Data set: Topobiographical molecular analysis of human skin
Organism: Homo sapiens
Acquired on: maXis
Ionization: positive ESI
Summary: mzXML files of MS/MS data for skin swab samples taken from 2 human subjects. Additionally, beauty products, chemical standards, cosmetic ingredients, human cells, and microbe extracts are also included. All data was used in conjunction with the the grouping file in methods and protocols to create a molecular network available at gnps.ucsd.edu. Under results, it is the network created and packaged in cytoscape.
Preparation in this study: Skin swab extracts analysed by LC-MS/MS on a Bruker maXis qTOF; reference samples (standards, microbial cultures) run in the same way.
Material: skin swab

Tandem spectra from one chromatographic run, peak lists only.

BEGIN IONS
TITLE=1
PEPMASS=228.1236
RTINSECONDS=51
96.000 50
101.059 53
107.088 61
116.073 50
117.071 61
118.088 85
119.087 53
137.062 50
140.114 53
142.969 69
145.930 92
162.936 53
163.149 63
163.941 169
165.034 61
181.948 151
183.112 98
186.958 204
198.031 58
199.025 58
226.093 58
228.120 999
END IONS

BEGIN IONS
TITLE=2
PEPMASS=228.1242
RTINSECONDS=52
95.083 53
97.966 90
100.112 56
101.945 64
114.975 59
116.069 67
128.951 90
138.088 73
145.927 62
145.999 56
146.957 64
149.005 53
150.926 67
163.939 106
183.112 241
186.957 179
187.918 53
191.103 56
191.178 76
204.967 53
226.182 56
228.122 999
END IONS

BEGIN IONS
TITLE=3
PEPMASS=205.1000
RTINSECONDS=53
97.991 41
102.055 53
115.055 111
117.058 77
118.066 117
132.079 51
142.066 48
143.071 43
144.079 60
145.931 48
146.059 388
147.064 43
156.044 30
159.090 87
162.082 31
170.063 34
170.115 126
178.968 30
188.071 999
188.129 203
189.075 187
189.129 50
END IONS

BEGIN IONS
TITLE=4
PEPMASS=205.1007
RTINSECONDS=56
99.081 31
115.055 96
116.056 31
117.058 71
118.064 102
130.064 47
132.080 39
142.068 41
143.073 69
144.079 44
145.004 32
146.061 303
147.063 49
159.092 65
163.066 33
170.058 46
170.121 59
181.953 43
188.070 999
188.130 83
189.072 308
205.098 36
END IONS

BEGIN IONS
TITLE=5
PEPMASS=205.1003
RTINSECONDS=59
99.045 50
115.054 147
116.063 56
117.057 201
118.065 226
119.071 47
127.059 50
129.051 75
130.063 118
142.065 86
143.072 165
143.998 61
144.080 118
146.059 500
151.075 45
159.094 68
161.943 50
181.950 45
184.113 45
186.953 63
188.071 999
189.073 156
END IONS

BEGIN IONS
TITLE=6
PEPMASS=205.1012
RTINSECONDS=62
105.069 35
111.075 35
115.055 130
116.063 40
117.057 130
118.065 190
127.056 42
129.043 37
129.973 38
130.067 53
132.082 51
142.064 91
143.074 31
144.080 84
145.958 42
146.060 258
147.063 40
149.049 42
159.095 66
187.929 37
188.071 999
189.072 258
END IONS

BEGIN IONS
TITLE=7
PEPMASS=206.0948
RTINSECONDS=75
114.056 88
114.973 66
117.068 113
118.067 248
130.064 55
131.066 58
132.082 102
137.134 55
143.075 162
144.078 234
145.078 66
146.060 121
147.063 58
149.061 61
155.060 58
163.932 66
170.061 58
181.951 74
188.071 999
189.073 168
190.072 58
198.103 72
END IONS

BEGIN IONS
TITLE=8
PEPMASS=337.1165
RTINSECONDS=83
114.949 908
160.036 953
177.103 999
183.105 726
223.089 862
235.101 999
252.997 862
277.204 908
335.169 817
END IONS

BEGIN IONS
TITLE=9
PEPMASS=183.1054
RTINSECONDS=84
93.031 425
95.050 388
95.979 333
97.971 999
98.974 444
121.069 425
123.043 370
123.079 740
125.021 425
125.060 758
125.099 407
125.132 425
136.072 352
139.111 352
141.957 407
143.998 370
156.111 425
159.969 758
163.040 444
165.088 666
166.049 352
181.086 962
END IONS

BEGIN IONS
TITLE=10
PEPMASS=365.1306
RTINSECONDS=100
101.005 116
152.010 87
181.083 95
285.115 78
317.097 78
324.164 83
363.252 70
365.135 999
END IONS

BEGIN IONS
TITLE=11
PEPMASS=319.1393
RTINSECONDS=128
102.057 56
140.044 56
167.071 94
171.100 999
172.103 178
180.071 58
181.014 56
184.075 66
189.023 58
194.054 132
194.097 61
195.063 56
196.975 61
204.075 56
209.081 89
212.130 56
223.053 84
227.092 58
234.048 61
251.093 81
257.163 56
263.093 112
END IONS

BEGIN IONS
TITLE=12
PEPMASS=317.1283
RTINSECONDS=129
105.038 74
121.061 111
136.021 82
149.055 153
150.058 62
160.076 62
163.043 62
171.099 999
172.106 105
178.073 88
183.063 62
185.079 85
194.055 108
196.071 71
206.074 71
208.076 71
209.079 88
219.102 79
225.077 65
229.095 68
253.111 65
265.151 71
END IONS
